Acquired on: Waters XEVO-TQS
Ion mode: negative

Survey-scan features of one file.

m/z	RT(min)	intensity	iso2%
246.513	4.89	1.3e6	-
135.282	4.93	1.2e7	-
332.186	4.93	3.9e6	-
328.664	4.93	3.8e6	-
330.905	4.93	3.5e6	-
333.018	4.93	3.3e6	-
180.557	4.93	3.1e6	-
258.167	4.93	3.1e6	-
330.713	4.93	3.1e6	-
213.215	4.93	3.0e6	-
235.371	4.93	3.0e6	-
225.638	4.93	3.0e6	-
238.765	4.93	2.7e6	-
61.507	4.93	2.6e6	-
329.048	4.93	2.3e6	-
189.842	4.93	2.1e6	-
246.897	4.93	2.1e6	-
328.472	4.93	1.7e6	-
182.606	4.93	1.6e6	-
237.100	4.96	6.3e6	-
136.243	4.96	5.0e6	-
137.332	4.96	4.3e6	-
332.698	4.96	3.7e6	-
332.250	4.96	3.7e6	-
58.369	4.96	3.6e6	-
221.475	4.96	3.4e6	-
330.777	4.96	3.1e6	-
238.637	4.96	2.6e6	-
212.639	4.96	2.3e6	-
226.150	4.96	2.2e6	-
322.710	4.96	2.1e6	-
159.873	4.96	1.8e6	-
178.380	4.96	1.8e6	-
224.357	4.96	1.7e6	-
279.041	4.96	1.6e6	-
59.329	5.00	1.2e7	-
231.145	5.00	1.2e7	-
235.243	5.00	1.0e7	-
136.819	5.00	1.0e7	-
231.273	5.00	6.3e6	-
330.457	5.00	3.4e6	-
278.721	5.00	2.9e6	-
334.875	5.00	2.9e6	-
169.479	5.00	2.5e6	-
222.180	5.00	2.3e6	-
232.105	5.00	2.3e6	-
226.470	5.00	2.2e6	-
334.299	5.00	2.1e6	-
323.030	5.00	2.1e6	-
334.171	5.00	1.8e6	-
328.856	5.00	1.6e6	-
231.401	5.00	1.6e6	-
345.376	5.00	1.5e6	-
58.433	5.03	1.2e7	-
133.297	5.03	9.3e6	-
233.322	5.03	7.5e6	-
135.346	5.03	7.2e6	-
235.307	5.03	6.9e6	-
137.268	5.03	5.2e6	-
233.386	5.03	4.1e6	-
322.517	5.03	3.7e6	-
231.337	5.03	3.5e6	-
324.502	5.03	3.0e6	-
330.585	5.03	2.5e6	-
237.292	5.03	2.5e6	-
255.093	5.03	2.4e6	-
238.508	5.03	1.9e6	-
322.261	5.03	1.9e6	-
277.120	5.03	1.8e6	-
216.545	5.03	1.5e6	-
216.865	5.06	4.2e6	-
158.272	5.06	3.4e6	-
330.969	5.06	3.3e6	-
322.646	5.06	3.1e6	-
334.555	5.06	2.8e6	-
334.747	5.06	2.8e6	-
221.988	5.06	2.7e6	-
160.129	5.06	2.4e6	-
245.104	5.06	2.3e6	-
222.052	5.06	2.2e6	-
246.577	5.06	1.9e6	-
225.958	5.10	2.5e6	-
328.600	5.10	1.8e6	-
232.233	5.13	1.2e7	-
246.961	5.13	2.2e6	-
236.203	5.17	3.3e6	-
212.959	5.20	3.2e6	-
278.785	5.20	2.5e6	-
188.946	5.20	2.4e6	-
322.453	5.20	2.3e6	-
276.544	5.20	2.0e6	-
225.830	5.20	1.6e6	-
276.352	5.20	1.5e6	-
328.728	5.23	2.8e6	-
253.684	5.27	5.1e6	-
258.038	5.27	3.9e6	-
257.398	5.27	3.5e6	-
253.300	5.27	3.5e6	-
159.809	5.27	3.0e6	-
334.491	5.27	2.8e6	-
